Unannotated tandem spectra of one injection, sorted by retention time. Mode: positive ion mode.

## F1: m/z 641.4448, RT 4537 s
(94.8612, 97); (390.2552, 163); (392.2339, 113); (402.3749, 90); (432.2657, 164); (444.2642, 1313); (455.2575, 442); (457.2741, 102); (470.2800, 1819); (569.4351, 91); (596.4207, 7295); (613.4474, 1748); (623.4345, 336); (624.4142, 701); (641.4420, 10000)

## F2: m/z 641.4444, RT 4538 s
(390.2564, 129); (432.2661, 343); (444.2659, 1527); (455.2573, 425); (470.2801, 2639); (596.4208, 8804); (609.4156, 98); (613.4477, 2250); (623.4302, 156); (624.4127, 690); (641.4423, 10000)

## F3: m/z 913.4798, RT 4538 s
(183.1012, 143); (254.7581, 126); (295.1530, 174); (423.2016, 243); (441.2102, 1522); (495.2568, 1415); (575.9185, 149); (641.3146, 2260); (695.3611, 1429); (913.4771, 10000)

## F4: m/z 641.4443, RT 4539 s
(432.2671, 331); (442.2866, 101); (444.2649, 1523); (455.2565, 613); (470.2799, 2666); (581.4170, 197); (596.4207, 9482); (613.4470, 2319); (623.4296, 227); (624.4156, 726); (641.4420, 10000)

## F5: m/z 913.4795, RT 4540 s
(129.0551, 203); (147.0658, 154); (183.1025, 190); (201.1137, 155); (224.9573, 135); (295.1529, 204); (312.0421, 106); (369.1558, 389); (423.2022, 414); (441.2103, 1316); (491.9123, 125); (495.2573, 1504); (641.3128, 2053); (695.3605, 1500); (841.4221, 436); (913.4765, 10000)

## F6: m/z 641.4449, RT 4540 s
(432.2651, 428); (442.2835, 132); (444.2644, 1355); (455.2584, 552); (456.2662, 155); (470.2803, 2484); (485.2601, 106); (569.4344, 185); (581.4089, 131); (596.4210, 9209); (613.4476, 2256); (623.4319, 258); (624.4136, 882); (641.4421, 10000)

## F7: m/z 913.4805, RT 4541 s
(129.0550, 106); (129.9420, 117); (183.1026, 143); (201.1130, 149); (369.1508, 175); (423.2006, 245); (441.2096, 1390); (472.0340, 123); (495.2570, 1577); (509.7533, 162); (550.9688, 126); (641.3140, 2271); (695.3630, 1353); (742.1097, 144); (778.1247, 121); (841.4221, 491); (913.4771, 10000)

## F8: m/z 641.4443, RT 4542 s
(390.2556, 134); (432.2657, 321); (442.2919, 104); (444.2650, 1539); (455.2570, 552); (457.2697, 167); (470.2805, 2751); (569.4365, 179); (596.4210, 9727); (613.4476, 2144); (623.4369, 216); (624.4139, 759); (641.4422, 10000)

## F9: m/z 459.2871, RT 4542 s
(81.0707, 120); (83.0498, 119); (83.0863, 265); (92.0501, 632); (95.0862, 424); (97.1019, 126); (109.1017, 294); (123.1173, 217); (133.1014, 129); (147.0555, 304); (161.0715, 320); (175.0867, 10000); (187.0504, 8784); (189.1635, 501); (203.0813, 244); (207.1131, 443); (207.1743, 771); (215.0822, 114); (235.1692, 1041); (247.1690, 328); (287.1647, 314); (302.1765, 274); (339.2439, 246); (349.1791, 618); (349.2278, 429); (349.6815, 247); (367.2384, 1169); (377.2229, 1498); (381.2545, 211); (395.2327, 4551); (399.2638, 312); (409.2482, 381); (427.2597, 2798); (449.7747, 286)

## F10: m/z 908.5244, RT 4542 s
(80.0712, 168); (101.0602, 292); (111.0444, 1755); (129.0550, 3684); (132.1573, 189); (147.0653, 2893); (172.9401, 209); (183.1017, 6533); (201.1123, 10000); (209.0025, 194); (255.1587, 5278); (273.1700, 3489); (394.9650, 177); (401.2169, 1525); (727.2623, 188)

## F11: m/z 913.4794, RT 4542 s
(86.9930, 154); (90.0250, 146); (129.0547, 150); (147.9084, 178); (163.8730, 153); (183.1016, 352); (304.0610, 167); (363.7395, 160); (423.2009, 271); (441.2108, 1273); (495.2586, 1404); (641.3150, 2094); (695.3598, 1088); (816.8083, 205); (816.9853, 195); (841.4199, 783); (913.4761, 10000)

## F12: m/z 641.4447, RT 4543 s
(432.2655, 376); (440.2366, 108); (442.2845, 130); (444.2651, 1375); (455.2585, 538); (457.2652, 113); (470.2804, 2859); (569.4337, 136); (570.4431, 103); (581.4135, 172); (596.4208, 9424); (613.4474, 2090); (623.4337, 267); (624.4161, 767); (641.4423, 10000)

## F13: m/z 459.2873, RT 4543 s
(81.0705, 239); (92.0501, 856); (95.0861, 345); (97.1018, 193); (109.1016, 244); (123.1173, 168); (147.0556, 391); (161.0711, 331); (175.0867, 10000); (187.0504, 8452); (189.1640, 584); (207.1132, 334); (207.1744, 664); (215.0827, 163); (235.1693, 1158); (247.1693, 396); (287.1641, 261); (302.1760, 170); (339.2433, 264); (349.1781, 345); (349.2265, 238); (367.2374, 1187); (377.2224, 1627); (378.2055, 211); (381.2538, 236); (395.2330, 4331); (399.2648, 386); (409.2491, 474); (427.2599, 2852); (449.7720, 245)

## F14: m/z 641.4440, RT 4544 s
(432.2646, 387); (444.2646, 1490); (455.2556, 459); (470.2805, 2661); (485.2551, 135); (596.4207, 9097); (613.4475, 2111); (623.4343, 245); (624.4158, 816); (641.4421, 10000)

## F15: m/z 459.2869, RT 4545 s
(81.0706, 266); (83.0863, 194); (92.0501, 648); (95.0861, 392); (97.1017, 168); (109.1014, 232); (123.1172, 106); (133.1013, 208); (147.0553, 370); (161.0712, 265); (175.0867, 10000); (187.0503, 8057); (189.1637, 519); (197.1907, 157); (203.0811, 108); (207.1126, 442); (207.1745, 620); (229.1593, 163); (235.1694, 974); (247.1693, 398); (287.1637, 272); (302.1744, 266); (339.2424, 214); (349.1770, 386); (349.2263, 286); (367.2372, 1178); (377.2220, 1421); (378.2057, 188); (381.2525, 253); (395.2328, 3955); (399.2632, 274); (409.2475, 513); (427.2595, 2610)

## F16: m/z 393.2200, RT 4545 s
(94.0294, 10000); (252.1125, 304); (253.1218, 137); (300.1960, 219); (326.1747, 263); (351.2066, 4075); (378.2493, 118); (393.2185, 105)

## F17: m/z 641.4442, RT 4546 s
(432.2658, 312); (442.2844, 151); (444.2645, 1373); (455.2561, 413); (470.2806, 2556); (569.4359, 135); (596.4208, 9463); (613.4476, 2194); (623.4308, 171); (624.4148, 848); (641.4422, 10000)

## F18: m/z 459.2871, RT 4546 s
(81.0708, 242); (83.0864, 150); (92.0499, 748); (95.0863, 329); (97.1019, 113); (109.1020, 134); (123.1176, 145); (133.1015, 111); (147.0554, 518); (161.0714, 243); (175.0867, 10000); (177.0656, 120); (187.0503, 9121); (189.1639, 568); (197.1906, 112); (203.0822, 140); (207.1132, 338); (207.1749, 830); (215.0833, 107); (235.1690, 1467); (247.1695, 346); (287.1653, 260); (302.1744, 294); (339.2413, 110); (349.1783, 564); (349.2271, 344); (349.6808, 118); (367.2381, 1215); (377.2221, 1597); (378.2068, 249); (381.2528, 293); (395.2328, 4763); (399.2623, 396); (409.2486, 529); (427.2598, 3167); (449.7741, 102)

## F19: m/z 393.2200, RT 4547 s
(94.0294, 10000); (252.1127, 215); (300.1959, 235); (326.1760, 183); (351.2067, 3770); (393.2170, 180)

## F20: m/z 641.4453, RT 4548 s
(390.2545, 124); (432.2629, 237); (444.2649, 1270); (455.2572, 421); (457.2653, 130); (470.2805, 2551); (596.4209, 8438); (613.4476, 1996); (623.4318, 278); (624.4160, 768); (641.4423, 10000)

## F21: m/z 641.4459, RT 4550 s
(390.2541, 235); (392.2321, 90); (432.2650, 310); (442.2883, 108); (444.2644, 1231); (455.2588, 403); (470.2805, 2468); (485.2523, 83); (581.4183, 89); (596.4208, 8301); (613.4468, 2178); (623.4318, 209); (624.4173, 652); (641.4419, 10000)

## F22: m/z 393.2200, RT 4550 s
(94.0294, 10000); (252.1128, 252); (300.1953, 232); (326.1742, 297); (351.2066, 3914); (378.2550, 132); (393.2206, 265)

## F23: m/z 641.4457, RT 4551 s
(390.2544, 151); (392.2335, 147); (394.2495, 95); (432.2649, 143); (440.2326, 93); (444.2661, 999); (455.2596, 332); (470.2800, 1794); (569.4300, 79); (596.4205, 6338); (613.4489, 1472); (623.4280, 279); (624.4180, 503); (641.4422, 10000)

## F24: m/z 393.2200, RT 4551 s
(94.0294, 10000); (252.1133, 307); (253.1219, 241); (300.1966, 193); (326.1740, 298); (351.2067, 4048); (378.2512, 262); (393.2207, 584)

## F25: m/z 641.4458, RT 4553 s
(153.9838, 87); (221.0968, 94); (254.8776, 92); (335.7722, 97); (356.3126, 97); (390.2549, 410); (436.8394, 88); (444.2664, 844); (455.2584, 130); (470.2814, 1368); (585.4556, 133); (596.4203, 4670); (613.4459, 1161); (623.4311, 574); (624.4136, 424); (641.4418, 10000)

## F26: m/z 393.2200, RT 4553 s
(63.0747, 121); (86.9129, 136); (94.0294, 10000); (238.0957, 205); (252.1130, 891); (253.1218, 609); (286.0339, 158); (293.8326, 143); (300.1949, 164); (326.1751, 234); (351.2070, 3186); (393.2243, 1187)

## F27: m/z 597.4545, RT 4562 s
(127.1441, 72); (234.2225, 140); (241.1834, 88); (336.1348, 94); (376.2382, 1794); (428.2714, 104); (445.2987, 341); (580.4263, 1041); (597.4524, 10000)

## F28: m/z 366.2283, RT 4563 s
(57.0704, 177); (85.1017, 143); (260.2014, 133); (276.2320, 243); (288.1956, 247); (302.2113, 2037); (304.2267, 809); (306.2062, 8188); (320.2219, 946); (330.2060, 1339); (348.2168, 10000); (366.2245, 543)

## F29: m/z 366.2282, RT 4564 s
(260.2007, 133); (274.2174, 104); (276.2317, 193); (278.2122, 124); (288.1946, 289); (302.2114, 1929); (304.2272, 769); (306.2063, 8755); (320.2218, 845); (330.2063, 1824); (348.2168, 10000); (366.2234, 369)

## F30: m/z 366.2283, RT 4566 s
(276.2315, 199); (288.1960, 318); (302.2112, 1874); (304.2274, 870); (306.2063, 8237); (320.2224, 810); (330.2065, 1445); (348.2169, 10000); (366.2246, 349)

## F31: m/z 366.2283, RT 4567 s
(88.0765, 158); (276.2327, 129); (288.1947, 154); (302.2114, 1914); (304.2271, 763); (306.2062, 8901); (320.2221, 973); (330.2059, 1647); (348.2168, 10000)

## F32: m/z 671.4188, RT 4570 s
(66.9236, 249); (94.9009, 297); (94.9083, 234); (161.0716, 654); (421.2340, 363); (449.2544, 3335); (639.4064, 295); (643.4194, 1340); (648.4405, 389); (653.4257, 499); (671.4146, 10000)

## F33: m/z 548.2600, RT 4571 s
(60.0455, 1565); (81.0708, 159); (95.0859, 512); (96.0894, 117); (109.1016, 355); (121.1019, 152); (123.1172, 282); (138.1360, 128); (149.1329, 158); (163.1487, 288); (189.1639, 104); (191.1796, 285); (192.1838, 353); (217.0495, 1505); (243.0291, 563); (272.2004, 1538); (295.0607, 1078); (298.1801, 265); (316.1915, 360); (322.2753, 147); (323.2772, 108); (337.2919, 149); (386.1773, 313); (464.2438, 278); (488.2438, 274); (493.4569, 158); (511.4729, 751); (512.2433, 10000); (512.4750, 428); (529.4812, 4818); (530.2554, 1544); (530.4831, 3299); (548.2670, 630)

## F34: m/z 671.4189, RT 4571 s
(161.0716, 856); (281.1032, 262); (394.4824, 258); (410.1888, 268); (421.2347, 1035); (449.2554, 3574); (471.7107, 282); (630.4421, 368); (643.4272, 919); (653.4125, 445); (671.4157, 10000)

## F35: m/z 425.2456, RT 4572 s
(57.0709, 74); (71.0864, 100); (85.1018, 67); (89.0602, 132); (94.0294, 2325); (133.0862, 80); (178.0497, 818); (189.0656, 1326); (191.0816, 1707); (192.0849, 696); (235.0714, 2683); (245.0931, 256); (248.2007, 1815); (300.1961, 2166); (304.2281, 278); (316.1903, 289); (326.1749, 115); (332.2220, 4329); (349.2279, 349); (351.2061, 283); (358.2002, 1312); (365.2246, 255); (366.2299, 1064); (379.2385, 977); (381.2532, 1171); (389.2223, 354); (393.2163, 2029); (397.2480, 728); (407.2330, 6089); (425.2438, 10000)

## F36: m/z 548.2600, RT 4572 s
(60.0455, 2956); (81.0709, 229); (95.0863, 962); (109.1019, 466); (123.1173, 242); (138.1364, 166); (149.1329, 166); (160.1335, 169); (163.1487, 443); (191.1807, 231); (192.1830, 229); (205.1947, 199); (217.0492, 1543); (243.0300, 647); (272.2007, 1774); (295.0594, 1155); (316.1902, 245); (323.2784, 226); (464.2461, 195); (493.4593, 175); (511.4726, 972); (512.2435, 10000); (512.4717, 501); (529.4811, 8032); (530.2556, 1619); (530.4841, 4947); (548.2607, 597)

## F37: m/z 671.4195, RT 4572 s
(71.9484, 269); (114.0041, 329); (161.0712, 595); (421.2353, 620); (449.2546, 3237); (509.3377, 459); (630.4416, 456); (643.4175, 1528); (671.4164, 10000)

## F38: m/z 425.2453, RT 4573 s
(57.0709, 110); (85.1019, 127); (89.0606, 139); (94.0295, 2903); (133.0864, 131); (178.0500, 1921); (189.0663, 533); (191.0820, 853); (192.0852, 170); (235.0715, 865); (248.2010, 4299); (248.2271, 157); (298.1815, 112); (300.1959, 4583); (304.2266, 396); (316.1918, 767); (326.1762, 498); (332.2220, 10000); (349.2279, 716); (351.2065, 120); (358.2012, 2307); (365.2231, 170); (366.2303, 2539); (375.2077, 166); (379.2353, 603); (381.2538, 1880); (389.2234, 132); (392.2107, 116); (393.2172, 3970); (397.2490, 319); (407.2332, 9521); (425.2440, 7676)

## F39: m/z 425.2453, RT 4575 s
(57.0710, 135); (89.0605, 137); (94.0294, 2322); (133.0862, 106); (178.0499, 1636); (191.0824, 126); (248.2010, 4685); (300.1958, 5439); (304.2278, 434); (316.1916, 546); (326.1743, 473); (330.2072, 253); (332.2219, 10000); (349.2256, 659); (351.2075, 129); (358.2007, 2703); (365.2219, 302); (366.2300, 2986); (379.2377, 333); (381.2533, 2017); (392.2098, 108); (393.2173, 3975); (407.2329, 9141); (425.2436, 5615)

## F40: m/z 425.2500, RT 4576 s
(89.0605, 298); (94.0294, 1953); (133.0862, 108); (178.0499, 1671); (191.0818, 253); (248.2009, 4456); (298.1814, 127); (300.1959, 5122); (304.2286, 231); (316.1909, 765); (326.1745, 654); (330.2072, 259); (332.2219, 10000); (349.2271, 619); (351.2066, 142); (358.2014, 2881); (365.2225, 266); (366.2301, 2751); (379.2382, 282); (381.2535, 1954); (393.2170, 4060); (407.2330, 9434); (425.2439, 5757)

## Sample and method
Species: Streptomyces coelicolor
Acquired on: Diones UltiMate 3000
Preparation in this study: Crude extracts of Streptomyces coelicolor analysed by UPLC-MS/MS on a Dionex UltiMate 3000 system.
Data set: Streptomyces data August 2019
Accession: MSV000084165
